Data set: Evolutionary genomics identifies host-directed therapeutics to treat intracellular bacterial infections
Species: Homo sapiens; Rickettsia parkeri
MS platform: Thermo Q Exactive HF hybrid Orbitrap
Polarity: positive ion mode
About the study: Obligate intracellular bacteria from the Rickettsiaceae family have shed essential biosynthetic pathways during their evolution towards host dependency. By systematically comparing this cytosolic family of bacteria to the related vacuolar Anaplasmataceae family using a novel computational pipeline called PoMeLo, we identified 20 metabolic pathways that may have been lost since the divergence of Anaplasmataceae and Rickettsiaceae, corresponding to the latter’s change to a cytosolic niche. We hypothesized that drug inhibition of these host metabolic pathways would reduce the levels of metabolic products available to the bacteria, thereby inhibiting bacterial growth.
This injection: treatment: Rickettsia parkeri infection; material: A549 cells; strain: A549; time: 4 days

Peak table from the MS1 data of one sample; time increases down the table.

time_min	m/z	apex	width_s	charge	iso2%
6.27	799.6009	1.5e6	5	-	-
6.28	1518.1772	8.8e6	7	1	31
6.28	1492.1642	7.3e6	6	1	-
6.28	889.7390	4.1e6	6	-	-
6.28	789.5089	3.2e6	8	-	-
6.28	936.6515	2.1e6	6	1	-
6.29	787.3395	6.8e6	4	1	-
6.29	875.7219	4.1e6	6	-	-
6.29	394.3140	1.7e6	4	-	-
6.29	812.7169	1.6e6	10	-	-
6.29	782.4300	1.5e6	2	-	-
6.30	819.5951	6.4e6	13	1	-
6.30	789.7302	3.2e6	6	2	-
6.30	789.9962	2.6e6	3	-	-
6.30	394.0496	1.7e6	5	-	-
6.30	848.6540	8.1e6	6	1	-
6.30	789.8769	7.3e6	4	1	-
6.30	890.7404	2.7e6	6	-	-
6.30	787.3820	2.5e6	3	-	-
6.31	789.0393	4.6e6	2	-	-
6.31	394.3003	1.7e6	5	-	-
6.32	793.6326	2.0e6	8	-	-
6.32	394.0629	1.6e6	6	-	-
6.33	1549.2316	4.7e6	8	-	-
6.34	876.7249	1.8e6	7	-	-
6.34	810.5988	7.9e6	9	-	-
6.34	1528.1665	3.7e6	3	1	72
6.34	787.3461	2.8e6	2	-	-
6.34	684.2019	1.2e6	3	-	-
6.35	826.6288	8.3e6	5	1	-
6.35	731.5763	5.1e6	12	-	-
6.35	1498.1219	4.1e6	4	1	55
6.35	791.5627	1.7e6	6	-	-
6.35	1562.2127	1.1e6	3	-	-
6.36	1587.2512	6.2e6	3	1	-
6.36	629.5511	4.9e6	5	1	-
6.36	818.6428	3.4e6	7	-	-
6.36	1574.2486	2.6e6	9	1	-
6.36	726.5452	8.9e5	3	-	-
6.37	846.6709	4.4e6	8	1	-
6.37	1511.1216	2.0e6	3	-	-
6.37	1569.2076	6.4e6	5	1	-
6.37	1568.2013	4.1e6	4	1	58
6.37	852.6494	3.1e6	14	1	-
6.37	1531.1852	2.0e6	5	1	-
6.37	1554.1861	1.7e6	4	1	75
6.37	792.5534	1.4e6	5	-	-
6.37	612.5021	7.8e5	3	-	-
6.38	634.5404	9.3e6	4	1	11
6.38	549.4881	3.8e6	3	1	-
6.38	313.2736	2.5e6	3	-	-
6.39	865.6520	7.1e6	6	-	-
6.39	301.7986	2.0e6	2	-	-
6.39	813.2953	1.3e6	4	-	-
6.39	776.5787	9.5e5	5	-	-
6.39	872.6875	5.1e6	6	-	-
6.39	787.6026	2.5e6	7	-	-
6.39	820.6202	2.4e6	5	-	-
6.39	871.6249	1.7e6	13	-	-
6.39	858.6734	1.7e6	5	-	-
6.39	721.5929	1.6e6	9	-	-
6.39	1490.1175	1.5e6	2	1	-
6.39	871.6899	1.5e6	3	-	-
6.39	1403.1079	1.2e6	2	-	-
6.39	842.5895	1.2e6	3	-	-
6.39	546.5223	1.1e6	3	-	-
6.39	773.6663	1.0e6	3	-	-
6.39	823.4692	9.7e5	5	-	-
6.39	605.4548	8.8e5	9	-	-
6.40	766.5763	5.2e6	7	1	-
6.40	301.7885	3.3e6	2	-	-
6.40	590.4843	1.9e6	10	-	-
6.40	874.6938	8.9e5	3	-	-
6.40	665.4608	8.6e5	8	-	-
6.41	836.6137	7.0e6	6	1	-
6.41	1484.9200	4.2e6	5	1	36
6.41	744.5904	2.2e6	17	-	-
6.41	1592.2001	1.6e6	6	1	-
6.41	611.6457	1.5e6	3	1	-
6.41	1549.1376	1.5e6	2	-	-
6.41	808.6232	1.3e6	5	1	-
6.41	644.5835	1.0e6	4	-	-
6.41	879.6652	1.0e6	5	-	-
6.41	537.5359	3.2e6	15	-	-
6.41	733.5572	1.7e6	14	-	-
6.41	901.7388	1.5e6	8	-	-
6.41	836.6541	1.4e6	15	-	-
6.41	579.5351	1.4e6	5	-	-
6.41	821.6229	1.4e6	4	-	-
6.41	1566.1724	9.9e5	3	-	-
6.42	890.6632	7.8e6	7	1	-
6.42	870.6234	3.7e6	10	-	-
6.42	873.6909	2.4e6	6	-	-
6.42	827.6656	2.2e6	5	-	-
6.42	915.7532	1.7e6	5	1	-
6.42	862.6301	1.5e6	7	-	-
6.42	856.6901	1.5e6	5	-	-
6.42	815.5660	1.4e6	4	-	-
6.42	638.6565	1.2e6	7	-	-
6.42	898.6998	1.1e6	9	-	-
6.42	795.6079	9.5e5	4	-	-
6.42	1283.8464	9.0e5	5	-	-
6.43	1516.1274	1.5e6	7	1	-
6.43	624.6401	1.0e6	5	-	-
6.44	878.6626	1.7e6	6	-	-
6.44	593.5146	1.4e6	10	-	-
6.44	697.3657	9.3e5	3	-	-
6.44	682.4888	7.9e5	6	-	-
6.44	826.6620	9.4e6	6	-	-
6.44	1281.8428	3.0e6	5	1	-
6.44	833.6498	2.0e6	4	-	-
6.44	665.5126	1.3e6	6	1	-
6.44	327.0081	8.2e5	12	-	-
6.44	855.6808	7.9e5	3	-	-
6.44	643.5302	7.4e5	4	-	-
6.45	787.6707	7.4e6	5	1	-
6.45	548.5402	5.7e6	5	1	-
6.45	588.5333	1.4e6	4	1	-
6.45	830.6742	7.4e5	3	-	-
6.46	846.6409	3.9e6	5	1	-
6.46	631.4705	1.8e6	9	-	-
6.46	1466.1161	1.8e6	4	1	-
6.46	761.6558	7.0e6	5	1	16
6.46	615.4963	6.7e6	9	1	-
6.46	311.2579	3.9e6	9	-	-
6.46	681.4839	2.1e6	13	-	-
6.46	854.6745	1.7e6	3	-	-
6.46	1474.1214	1.3e6	7	1	83
6.47	339.2893	4.7e6	9	-	-
6.47	1524.1340	3.5e6	4	1	-
6.47	1557.2298	3.0e6	4	1	59
6.47	1565.1509	1.1e6	4	-	-
6.48	718.5726	3.0e6	13	-	-
6.48	756.6331	1.5e6	5	1	-
6.48	550.5549	1.4e6	4	-	-
6.48	1550.1941	1.4e6	4	-	-
6.48	1533.2089	1.3e6	4	-	-
6.48	1155.9716	8.1e5	2	-	-
6.48	1561.1973	5.2e6	6	1	15
6.48	1542.1807	5.0e6	4	-	-
6.48	589.4802	4.9e6	8	-	-
6.48	1586.2096	3.5e6	5	1	73
6.48	1534.1772	2.8e6	7	1	44
6.48	313.2735	2.7e6	5	1	-
6.48	1181.9863	1.8e6	5	1	-
6.48	607.5575	1.7e6	5	-	-
6.48	805.6406	1.4e6	11	-	-
6.48	747.7277	1.3e6	4	-	-
6.48	312.2612	1.1e6	6	-	-
6.48	550.4911	8.1e5	3	-	-
6.49	301.7881	2.8e6	5	-	-
6.49	782.6504	2.1e6	5	-	-
6.49	1462.1208	1.7e6	4	1	48
6.49	1508.1450	1.4e6	5	1	-
6.49	340.2927	1.3e6	11	-	-
6.49	1514.1165	1.2e6	5	-	-
6.49	1314.0660	1.1e6	3	-	-
6.49	746.9595	9.3e5	4	-	-
6.49	688.5498	7.8e5	6	-	-
6.49	703.5766	7.5e5	7	-	-
6.50	768.5518	3.7e6	7	1	-
6.50	1570.2127	2.6e6	6	-	-
6.50	1532.2055	1.7e6	5	-	-
6.50	632.4742	8.3e5	9	-	-
6.50	844.6540	7.9e5	9	-	-
6.50	575.5031	4.0e6	8	1	17
6.50	833.6732	2.6e6	5	1	-
6.50	847.6889	2.6e6	6	1	-
6.50	826.6268	1.5e6	2	-	-
6.50	746.1884	1.3e6	3	-	-
6.50	827.6336	1.3e6	2	-	-
6.50	719.5771	1.3e6	17	-	-
6.50	1154.7605	1.2e6	5	1	-
6.50	1594.2163	1.1e6	11	-	-
6.50	1506.1478	7.6e5	3	-	-
6.51	837.6855	7.3e6	12	1	19
6.51	1503.1455	2.7e6	5	1	-
6.51	1520.1521	2.1e6	3	-	-
6.51	1548.1999	1.7e6	5	1	-
6.51	1515.1175	1.1e6	6	-	-
6.52	716.5593	1.0e7	6	1	-
6.52	775.5941	8.6e5	5	-	-
6.52	784.5854	5.7e6	5	1	-
6.52	510.5248	2.8e6	5	1	-
6.52	1530.1523	1.1e6	4	1	-
6.52	1554.2375	9.4e5	3	-	-
6.52	1490.9069	8.6e5	4	-	-
6.52	617.5034	8.1e5	8	-	-
6.53	1468.9251	5.6e6	6	1	42
6.53	1542.1510	1.7e6	2	1	-
6.53	1339.0749	1.5e6	5	1	-
6.53	821.6528	1.0e6	5	-	-
6.53	1203.0466	8.7e5	4	-	-
6.54	797.5883	5.4e6	5	-	-
6.54	1485.9514	4.5e6	5	1	38
6.54	802.6771	3.7e6	5	-	-
6.54	1526.1507	3.4e6	6	1	52
6.54	874.6676	1.8e6	5	1	-
6.54	918.6854	7.7e5	4	-	-
6.54	622.5413	7.6e5	3	-	-
